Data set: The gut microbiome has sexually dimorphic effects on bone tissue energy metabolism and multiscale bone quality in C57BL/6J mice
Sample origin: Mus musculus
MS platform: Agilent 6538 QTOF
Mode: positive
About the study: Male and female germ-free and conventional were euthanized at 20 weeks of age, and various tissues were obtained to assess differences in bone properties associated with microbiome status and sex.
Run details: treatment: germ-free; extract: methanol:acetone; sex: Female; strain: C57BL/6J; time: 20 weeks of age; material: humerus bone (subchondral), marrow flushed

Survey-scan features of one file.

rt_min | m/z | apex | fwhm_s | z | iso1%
18.85 | 120.952 | 2.2e3 | 40 | - | -
18.85 | 110.067 | 1.2e3 | 11 | - | -
18.87 | 116.992 | 2.8e3 | 94 | - | -
18.87 | 193.996 | 2.0e3 | 20 | - | -
18.87 | 305.154 | 1.2e3 | 20 | - | -
18.87 | 132.936 | 1.2e3 | 19 | - | -
18.89 | 102.937 | 3.0e3 | 12 | - | -
18.89 | 191.938 | 1.7e3 | 48 | - | -
18.92 | 120.964 | 7.6e3 | 25 | - | -
18.92 | 140.981 | 1.5e3 | 18 | - | -
18.92 | 100.074 | 1.3e3 | 12 | - | -
18.94 | 230.884 | 6.3e3 | 174 | - | -
18.94 | 204.884 | 2.1e3 | 16 | - | -
18.94 | 208.906 | 1.7e3 | 41 | - | -
18.94 | 110.056 | 1.3e3 | 15 | - | -
18.96 | 164.992 | 2.7e3 | 223 | - | -
18.96 | 177.955 | 2.4e3 | 60 | - | -
18.96 | 178.024 | 1.9e3 | 93 | - | -
18.96 | 209.978 | 1.2e3 | 12 | - | -
18.98 | 112.987 | 1.9e3 | 158 | - | -
18.98 | 105.008 | 1.7e3 | 29 | - | -
19.01 | 240.953 | 3.0e3 | 151 | - | -
19.01 | 110.974 | 2.1e3 | 15 | - | -
19.01 | 150.912 | 2.0e3 | 10 | - | -
19.01 | 296.882 | 1.3e3 | 16 | - | -
19.03 | 152.901 | 7.2e3 | 177 | - | -
19.03 | 114.914 | 2.1e3 | 41 | - | -
19.05 | 140.919 | 2.9e3 | 49 | - | -
19.05 | 1243.958 | 2.7e3 | 240 | - | -
19.05 | 190.846 | 2.0e3 | 22 | - | -
19.05 | 114.985 | 1.4e3 | 11 | - | -
19.10 | 120.968 | 7.4e3 | 19 | - | -
19.10 | 217.103 | 4.6e3 | 65 | - | -
19.10 | 201.883 | 1.9e3 | 143 | - | -
19.12 | 102.937 | 3.5e3 | 38 | - | -
19.12 | 143.995 | 2.3e3 | 12 | - | -
19.12 | 105.940 | 2.2e3 | 45 | - | -
19.12 | 150.933 | 2.2e3 | 8 | - | -
19.14 | 246.857 | 2.3e3 | 97 | - | -
19.14 | 126.961 | 2.2e3 | 8 | - | -
19.14 | 200.896 | 1.4e3 | 23 | - | -
19.14 | 266.880 | 1.2e3 | 10 | - | -
19.17 | 107.947 | 7.8e3 | 192 | - | -
19.17 | 124.963 | 6.1e3 | 178 | - | -
19.17 | 109.987 | 3.0e3 | 202 | - | -
19.17 | 220.932 | 2.8e3 | 71 | - | -
19.17 | 193.972 | 2.3e3 | 116 | - | -
19.17 | 180.904 | 1.6e3 | 27 | - | -
19.17 | 1521.953 | 1.4e3 | 49 | - | -
19.19 | 193.928 | 7.1e3 | 90 | - | -
19.19 | 246.900 | 2.4e3 | 57 | - | -
19.19 | 285.276 | 2.3e3 | 7 | - | -
19.21 | 111.940 | 2.1e3 | 19 | - | -
19.23 | 137.962 | 3.3e3 | 262 | - | -
19.23 | 120.949 | 2.0e3 | 20 | - | -
19.23 | 198.905 | 1.7e3 | 41 | - | -
19.23 | 152.927 | 1.4e3 | 10 | - | -
19.26 | 110.941 | 5.7e3 | 163 | - | -
19.28 | 108.957 | 4.1e3 | 45 | - | -
19.28 | 138.097 | 2.0e3 | 29 | - | -
19.28 | 191.938 | 1.7e3 | 22 | - | -
19.28 | 111.965 | 1.7e3 | 63 | - | -
19.30 | 136.996 | 6.5e3 | 251 | - | -
19.30 | 134.940 | 4.1e3 | 131 | - | -
19.30 | 176.986 | 2.1e3 | 72 | - | -
19.30 | 138.961 | 1.5e3 | 19 | - | -
19.30 | 156.957 | 1.5e3 | 10 | - | -
19.30 | 305.239 | 1.3e3 | 12 | - | -
19.30 | 100.074 | 1.2e3 | 18 | - | -
19.32 | 175.915 | 7.8e3 | 187 | - | -
19.32 | 172.856 | 1.4e3 | 12 | - | -
19.35 | 100.928 | 7.6e3 | 195 | - | -
19.35 | 143.995 | 2.1e3 | 12 | - | -
19.35 | 102.923 | 1.8e3 | 11 | - | -
19.35 | 162.912 | 1.7e3 | 48 | - | -
19.35 | 123.027 | 1.6e3 | 5 | - | -
19.35 | 122.911 | 1.4e3 | 10 | - | -
19.37 | 140.981 | 1.5e3 | 11 | - | -
19.39 | 123.007 | 2.9e3 | 214 | - | -
19.39 | 111.011 | 1.9e3 | 15 | - | -
19.39 | 234.902 | 1.7e3 | 63 | - | -
19.41 | 204.889 | 1.8e3 | 22 | - | -
19.41 | 294.896 | 1.4e3 | 8 | - | -
19.44 | 133.008 | 1.9e3 | 15 | - | -
19.46 | 113.935 | 2.1e3 | 8 | - | -
19.46 | 126.062 | 1.4e3 | 10 | - | -
19.48 | 110.056 | 1.8e3 | 49 | - | -
19.48 | 162.899 | 1.6e3 | 10 | - | -
19.48 | 116.947 | 1.6e3 | 40 | - | -
19.51 | 100.939 | 4.4e3 | 11 | - | -
19.51 | 285.276 | 2.8e3 | 46 | - | -
19.51 | 110.970 | 1.6e3 | 10 | - | -
19.53 | 217.103 | 5.1e3 | 18 | - | -
19.53 | 198.909 | 2.2e3 | 14 | - | -
19.53 | 301.134 | 1.9e3 | 48 | - | -
19.53 | 132.063 | 1.8e3 | 11 | - | -
19.55 | 111.943 | 2.5e3 | 16 | - | -
19.57 | 220.927 | 1.9e3 | 18 | - | -
19.57 | 208.906 | 1.7e3 | 23 | - | -
19.60 | 114.955 | 4.0e3 | 11 | - | -
19.60 | 126.124 | 1.6e3 | 25 | - | -
19.60 | 178.024 | 1.5e3 | 25 | - | -
19.60 | 305.239 | 1.5e3 | 8 | - | -
19.60 | 425.210 | 1.3e3 | 23 | - | -
19.60 | 124.986 | 1.1e3 | 11 | - | -
19.62 | 142.974 | 4.4e3 | 136 | - | -
19.64 | 226.901 | 2.9e3 | 109 | - | -
19.64 | 147.087 | 1.7e3 | 8 | - | -
19.64 | 118.964 | 1.5e3 | 298 | - | -
19.66 | 217.097 | 4.8e3 | 26 | - | -
19.66 | 244.915 | 3.2e3 | 112 | - | -
19.66 | 191.933 | 2.2e3 | 10 | - | -
19.69 | 120.968 | 7.3e3 | 56 | - | -
19.69 | 105.940 | 2.1e3 | 27 | - | -
19.69 | 102.923 | 1.7e3 | 11 | - | -
19.69 | 296.888 | 1.4e3 | 11 | - | -
19.71 | 130.998 | 4.3e3 | 151 | - | -
19.71 | 126.957 | 2.0e3 | 10 | - | -
19.71 | 1259.931 | 1.8e3 | 395 | - | -
19.71 | 1559.909 | 1.6e3 | 198 | - | -
19.73 | 120.952 | 2.8e3 | 20 | - | -
19.73 | 194.879 | 1.7e3 | 15 | - | -
19.73 | 134.988 | 1.5e3 | 18 | - | -
19.76 | 158.976 | 3.2e3 | 7 | - | -
19.76 | 220.880 | 3.2e3 | 202 | - | -
19.76 | 123.054 | 2.7e3 | 217 | - | -
19.76 | 220.932 | 2.2e3 | 7 | - | -
19.78 | 121.968 | 1.5e3 | 12 | - | -
19.80 | 138.101 | 2.4e3 | 53 | - | -
19.82 | 193.928 | 7.2e3 | 15 | - | -
19.82 | 114.985 | 1.5e3 | 22 | - | -
19.85 | 148.906 | 2.4e3 | 67 | - | -
19.85 | 126.965 | 1.6e3 | 7 | - | -
19.85 | 102.127 | 1.3e3 | 8 | - | -
19.87 | 217.103 | 4.8e3 | 31 | - | -
19.87 | 191.938 | 2.0e3 | 41 | - | -
19.87 | 147.087 | 1.8e3 | 34 | - | -
19.89 | 120.949 | 2.3e3 | 7 | - | -
19.89 | 110.067 | 1.6e3 | 16 | - | -
19.91 | 117.931 | 3.0e3 | 166 | - | -
19.91 | 102.951 | 2.5e3 | 42 | - | -
19.94 | 1521.954 | 1.3e3 | 11 | - | -
19.96 | 176.926 | 4.3e3 | 162 | - | -
19.96 | 130.998 | 4.3e3 | 151 | - | -
19.96 | 226.901 | 2.9e3 | 46 | - | -
19.96 | 111.943 | 2.4e3 | 38 | - | -
19.98 | 133.004 | 1.1e3 | 8 | - | -
20.01 | 132.063 | 1.7e3 | 22 | - | -
20.01 | 140.981 | 1.5e3 | 19 | - | -
20.01 | 270.912 | 1.1e3 | 10 | - | -
20.03 | 215.119 | 1.3e3 | 15 | - | -
20.05 | 116.973 | 4.3e3 | 155 | - | -
20.07 | 204.884 | 2.4e3 | 27 | - | -
20.07 | 121.968 | 1.3e3 | 10 | - | -
20.10 | 158.972 | 3.9e3 | 11 | - | -
20.10 | 158.946 | 1.8e3 | 60 | - | -
20.10 | 126.997 | 1.7e3 | 16 | - | -
20.12 | 158.976 | 3.6e3 | 48 | - | -
20.12 | 110.974 | 1.9e3 | 42 | - | -
20.12 | 111.940 | 1.8e3 | 10 | - | -
20.14 | 130.982 | 3.3e3 | 120 | - | -
20.14 | 102.937 | 3.2e3 | 27 | - | -
20.14 | 138.994 | 2.7e3 | 187 | - | -
20.14 | 285.271 | 2.2e3 | 8 | - | -
20.14 | 164.925 | 1.7e3 | 38 | - | -
20.16 | 114.955 | 4.6e3 | 31 | - | -
20.16 | 140.919 | 2.5e3 | 109 | - | -
20.16 | 220.927 | 1.6e3 | 15 | - | -
20.19 | 120.964 | 6.9e3 | 34 | - | -
20.21 | 124.012 | 1.9e3 | 53 | - | -
20.23 | 177.955 | 2.2e3 | 90 | - | -
20.23 | 102.127 | 1.7e3 | 11 | - | -
20.28 | 132.899 | 3.6e3 | 153 | - | -
20.28 | 178.024 | 1.7e3 | 52 | - | -
20.28 | 176.986 | 1.6e3 | 27 | - | -
20.28 | 266.954 | 1.1e3 | 11 | - | -
20.30 | 231.905 | 2.2e3 | 97 | - | -
20.30 | 102.923 | 1.6e3 | 11 | - | -
20.30 | 114.985 | 1.4e3 | 12 | - | -
20.30 | 128.960 | 1.4e3 | 8 | - | -
20.32 | 115.975 | 2.8e3 | 82 | - | -
20.32 | 114.914 | 2.2e3 | 65 | - | -
20.32 | 246.857 | 1.6e3 | 31 | - | -
20.35 | 234.902 | 1.9e3 | 95 | - | -
20.35 | 100.074 | 1.4e3 | 11 | - | -
20.39 | 246.900 | 1.6e3 | 19 | - | -
20.39 | 126.997 | 1.5e3 | 11 | - | -
20.39 | 106.047 | 1.3e3 | 60 | - | -
20.39 | 296.888 | 1.2e3 | 8 | - | -
20.41 | 193.991 | 2.8e3 | 104 | - | -
20.41 | 126.965 | 2.1e3 | 16 | - | -
20.41 | 149.042 | 1.4e3 | 16 | - | -
20.41 | 136.980 | 1.2e3 | 27 | - | -
20.44 | 114.955 | 3.9e3 | 10 | - | -
20.44 | 102.940 | 3.0e3 | 14 | - | -
20.44 | 195.909 | 2.7e3 | 173 | - | -
20.44 | 138.097 | 2.2e3 | 15 | - | -
20.44 | 204.884 | 1.9e3 | 5 | - | -
20.44 | 1521.954 | 1.2e3 | 49 | - | -
20.46 | 102.951 | 2.9e3 | 69 | - | -
20.46 | 132.063 | 2.6e3 | 46 | - | -
20.46 | 162.894 | 2.1e3 | 19 | - | -
20.50 | 178.903 | 1.2e3 | 12 | - | -
20.53 | 217.097 | 4.5e3 | 20 | - | -
20.53 | 126.961 | 2.2e3 | 33 | - | -
20.53 | 193.972 | 2.1e3 | 91 | - | -
20.53 | 140.981 | 1.6e3 | 22 | - | -
20.53 | 153.000 | 1.2e3 | 16 | - | -
20.55 | 204.889 | 1.8e3 | 18 | - | -
20.57 | 193.923 | 6.1e3 | 16 | - | -
20.57 | 231.900 | 1.9e3 | 5 | - | -
20.60 | 161.977 | 3.5e3 | 223 | - | -
20.60 | 130.922 | 3.1e3 | 163 | - | -
20.62 | 150.912 | 2.1e3 | 26 | - | -
20.62 | 177.950 | 2.1e3 | 22 | - | -
20.62 | 126.124 | 1.6e3 | 30 | - | -
20.62 | 381.291 | 1.4e3 | 14 | - | -
20.62 | 215.083 | 1.2e3 | 18 | - | -
20.62 | 136.976 | 1.2e3 | 14 | - | -
20.62 | 208.911 | 1.0e3 | 19 | - | -
20.64 | 138.994 | 2.3e3 | 50 | - | -
20.64 | 296.882 | 1.5e3 | 22 | - | -
20.66 | 136.057 | 4.6e3 | 35 | - | -
20.66 | 285.276 | 2.7e3 | 52 | - | -
20.66 | 149.042 | 1.9e3 | 11 | - | -
20.66 | 198.905 | 1.7e3 | 27 | - | -
20.66 | 138.961 | 1.4e3 | 15 | - | -
20.69 | 100.074 | 1.7e3 | 26 | - | -
20.71 | 353.263 | 3.0e3 | 161 | - | -
20.71 | 121.968 | 1.4e3 | 16 | - | -
20.73 | 176.986 | 1.9e3 | 8 | - | -
20.73 | 134.988 | 1.9e3 | 67 | - | -
20.73 | 269.129 | 1.1e3 | 8 | - | -
20.75 | 125.087 | 2.3e3 | 11 | - | -
20.75 | 158.959 | 1.5e3 | 7 | - | -
20.78 | 110.974 | 2.2e3 | 22 | - | -
20.78 | 270.912 | 1.5e3 | 34 | - | -
20.78 | 220.927 | 1.5e3 | 11 | - | -
20.80 | 116.928 | 4.8e3 | 146 | - | -
20.80 | 120.952 | 1.8e3 | 16 | - | -
20.80 | 113.939 | 1.4e3 | 14 | - | -
20.82 | 217.103 | 4.0e3 | 23 | - | -
20.82 | 231.905 | 2.0e3 | 12 | - | -
20.82 | 164.925 | 1.8e3 | 12 | - | -
20.82 | 147.087 | 1.3e3 | 12 | - | -
20.82 | 110.067 | 1.3e3 | 15 | - | -
20.85 | 305.239 | 1.7e3 | 11 | - | -
20.85 | 144.990 | 1.4e3 | 22 | - | -
20.87 | 148.906 | 2.3e3 | 41 | - | -
20.87 | 240.953 | 2.2e3 | 76 | - | -
20.89 | 100.939 | 4.4e3 | 7 | - | -
20.89 | 143.995 | 1.8e3 | 25 | - | -
20.89 | 150.912 | 1.6e3 | 25 | - | -
20.89 | 132.936 | 1.4e3 | 18 | - | -
20.91 | 114.914 | 1.9e3 | 27 | - | -
20.91 | 125.091 | 1.7e3 | 7 | - | -
20.91 | 191.933 | 1.5e3 | 8 | - | -
20.91 | 297.164 | 1.4e3 | 11 | - | -
20.94 | 130.982 | 3.9e3 | 49 | - | -
20.94 | 110.941 | 3.4e3 | 22 | - | -
20.94 | 122.911 | 1.1e3 | 11 | - | -
20.96 | 193.923 | 4.7e3 | 26 | - | -
20.96 | 138.101 | 2.3e3 | 25 | - | -
20.96 | 246.857 | 1.9e3 | 23 | - | -
20.96 | 231.905 | 1.8e3 | 11 | - | -
20.98 | 120.964 | 4.9e3 | 26 | - | -
20.98 | 146.077 | 2.3e3 | 172 | - | -
20.98 | 153.000 | 1.7e3 | 19 | - | -
20.98 | 294.896 | 1.3e3 | 7 | - | -
20.98 | 1543.933 | 1.2e3 | 16 | - | -
20.98 | 113.935 | 1.1e3 | 10 | - | -
21.00 | 114.951 | 4.4e3 | 45 | - | -
21.00 | 158.976 | 3.2e3 | 31 | - | -
21.00 | 220.932 | 1.8e3 | 16 | - | -
21.00 | 126.062 | 1.6e3 | 20 | - | -
21.00 | 102.923 | 1.2e3 | 10 | - | -
21.03 | 111.943 | 1.5e3 | 15 | - | -
21.03 | 126.124 | 1.2e3 | 11 | - | -
21.03 | 269.129 | 1.2e3 | 16 | - | -
21.03 | 245.106 | 1.1e3 | 18 | - | -
21.07 | 176.986 | 2.5e3 | 29 | - | -
21.07 | 246.900 | 1.7e3 | 19 | - | -
21.09 | 102.940 | 2.7e3 | 18 | - | -
21.09 | 120.949 | 1.9e3 | 27 | - | -
21.09 | 111.965 | 1.4e3 | 18 | - | -
21.09 | 114.985 | 1.2e3 | 10 | - | -
21.09 | 195.924 | 1.0e3 | 14 | - | -
21.12 | 126.965 | 1.5e3 | 18 | - | -
21.12 | 123.077 | 1.4e3 | 8 | - | -
21.12 | 156.957 | 1.1e3 | 7 | - | -
21.14 | 149.042 | 2.0e3 | 26 | - | -
21.16 | 100.939 | 2.7e3 | 14 | - | -
21.16 | 110.067 | 1.5e3 | 15 | - | -
21.16 | 267.113 | 1.3e3 | 7 | - | -
21.16 | 245.127 | 1.2e3 | 11 | - | -
21.19 | 305.239 | 1.7e3 | 15 | - | -
21.19 | 220.927 | 1.5e3 | 10 | - | -
21.21 | 137.958 | 2.1e3 | 14 | - | -
21.21 | 136.976 | 1.2e3 | 16 | - | -
21.23 | 277.210 | 1.5e3 | 49 | - | -
21.23 | 110.056 | 1.5e3 | 31 | - | -
21.23 | 295.188 | 1.4e3 | 37 | - | -
21.25 | 257.242 | 4.9e3 | 332 | - | -
21.25 | 110.974 | 1.9e3 | 15 | - | -
21.25 | 381.291 | 1.7e3 | 57 | - | -
21.25 | 143.991 | 1.6e3 | 19 | - | -
21.25 | 162.912 | 1.3e3 | 5 | - | -
21.25 | 1521.950 | 1.3e3 | 49 | - | -
21.25 | 319.219 | 1.2e3 | 14 | - | -
21.25 | 128.069 | 1.2e3 | 15 | - | -
21.25 | 120.078 | 1.1e3 | 48 | - | -
21.28 | 413.261 | 3.2e3 | 270 | - | -
21.28 | 110.941 | 2.5e3 | 8 | - | -
21.28 | 425.210 | 1.6e3 | 45 | - | -
21.28 | 149.021 | 1.4e3 | 10 | - | -
21.28 | 177.000 | 1.1e3 | 12 | - | -
21.30 | 239.234 | 1.7e3 | 15 | - | -
21.30 | 323.221 | 1.5e3 | 16 | - | -
21.30 | 228.975 | 1.4e3 | 7 | - | -
21.30 | 109.099 | 1.1e3 | 11 | - | -
21.32 | 102.053 | 4.3e3 | 184 | - | -
21.32 | 105.940 | 1.4e3 | 18 | - | -
21.32 | 293.202 | 1.1e3 | 20 | - | -
21.32 | 153.000 | 1.0e3 | 14 | - | -
21.34 | 144.062 | 1.2e3 | 12 | - | -
21.34 | 113.939 | 9.9e2 | 10 | - | -
21.37 | 258.247 | 1.4e3 | 25 | - | -
21.39 | 285.276 | 3.4e3 | 22 | - | -
21.39 | 267.113 | 1.5e3 | 26 | - | -
21.39 | 245.127 | 1.4e3 | 14 | - | -
21.39 | 132.099 | 1.3e3 | 45 | - | -
21.41 | 158.972 | 1.9e3 | 10 | - | -
21.41 | 132.063 | 1.4e3 | 27 | - | -
21.44 | 126.957 | 1.6e3 | 11 | - | -
21.46 | 102.123 | 1.7e3 | 11 | - | -
21.46 | 126.062 | 1.3e3 | 14 | - | -
21.46 | 305.239 | 1.1e3 | 19 | - | -
21.48 | 217.103 | 4.6e3 | 35 | 1 | 17
21.48 | 297.164 | 1.5e3 | 67 | - | -
21.48 | 108.957 | 1.2e3 | 7 | - | -
21.48 | 369.345 | 9.6e2 | 8 | - | -
21.50 | 262.918 | 1.2e3 | 25 | - | -
21.53 | 328.860 | 1.8e3 | 14 | - | -
21.55 | 291.187 | 1.2e3 | 15 | - | -
21.55 | 116.102 | 7.7e2 | 12 | - | -
21.57 | 285.271 | 2.4e3 | 7 | - | -
21.59 | 243.888 | 1.6e3 | 31 | - | -
21.62 | 328.866 | 1.6e3 | 7 | - | -
21.64 | 111.940 | 1.5e3 | 19 | - | -
21.64 | 113.935 | 1.2e3 | 15 | - | -
21.66 | 134.891 | 1.3e3 | 5 | - | -
21.69 | 198.125 | 1.3e3 | 12 | - | -
21.71 | 413.841 | 9.7e2 | 18 | - | -
21.73 | 328.860 | 1.7e3 | 11 | - | -
21.78 | 175.118 | 1.0e3 | 8 | - | -
21.80 | 250.174 | 1.2e3 | 34 | - | -
21.80 | 106.062 | 6.8e2 | 11 | - | -
21.84 | 186.907 | 1.9e3 | 14 | - | -
21.84 | 142.970 | 1.0e3 | 12 | - | -
21.84 | 441.294 | 9.3e2 | 22 | - | -
21.87 | 256.261 | 1.2e3 | 5 | - | -
21.87 | 381.291 | 9.7e2 | 11 | - | -
21.89 | 139.104 | 3.3e3 | 10 | - | -
21.91 | 161.106 | 1.5e3 | 12 | - | -
21.91 | 504.836 | 1.1e3 | 8 | - | -
21.96 | 307.864 | 1.8e3 | 19 | - | -
21.96 | 222.885 | 1.6e3 | 16 | - | -
21.96 | 200.950 | 1.2e3 | 25 | - | -
21.96 | 284.883 | 1.0e3 | 27 | - | -
21.98 | 334.879 | 4.2e3 | 22 | - | -
21.98 | 419.855 | 2.5e3 | 12 | - | -
21.98 | 116.102 | 1.7e3 | 16 | - | -
22.00 | 621.746 | 1.7e3 | 10 | - | -
22.00 | 477.811 | 1.4e3 | 11 | - | -
22.03 | 142.945 | 4.5e3 | 35 | - | -
22.03 | 437.190 | 4.4e3 | 15 | - | -
22.03 | 250.900 | 4.3e3 | 19 | - | -
22.03 | 277.917 | 3.3e3 | 22 | - | -
22.03 | 504.828 | 1.6e3 | 15 | - | -
22.03 | 648.760 | 1.3e3 | 11 | - | -
22.03 | 596.724 | 1.0e3 | 10 | - | -
22.05 | 505.829 | 2.1e3 | 12 | - | -
22.05 | 161.101 | 2.1e3 | 16 | - | -
22.05 | 536.769 | 1.2e3 | 10 | - | -
22.05 | 562.789 | 1.2e3 | 16 | - | -
22.05 | 453.786 | 1.1e3 | 11 | - | -
22.07 | 192.941 | 4.2e3 | 23 | - | -
22.07 | 249.904 | 3.5e3 | 25 | - | -
22.07 | 393.833 | 3.0e3 | 15 | - | -
22.07 | 420.853 | 2.8e3 | 16 | - | -
22.07 | 283.833 | 2.0e3 | 20 | - | -
22.07 | 590.809 | 1.9e3 | 8 | - | -
22.07 | 225.875 | 1.8e3 | 16 | - | -
22.07 | 563.787 | 1.8e3 | 11 | - | -
22.07 | 478.807 | 1.7e3 | 16 | - | -
22.07 | 114.088 | 1.4e3 | 59 | - | -
22.07 | 623.742 | 1.1e3 | 15 | - | -
22.09 | 124.353 | 3.3e3 | 11 | - | -
22.09 | 223.878 | 3.0e3 | 22 | - | -
22.09 | 362.897 | 2.1e3 | 19 | - | -
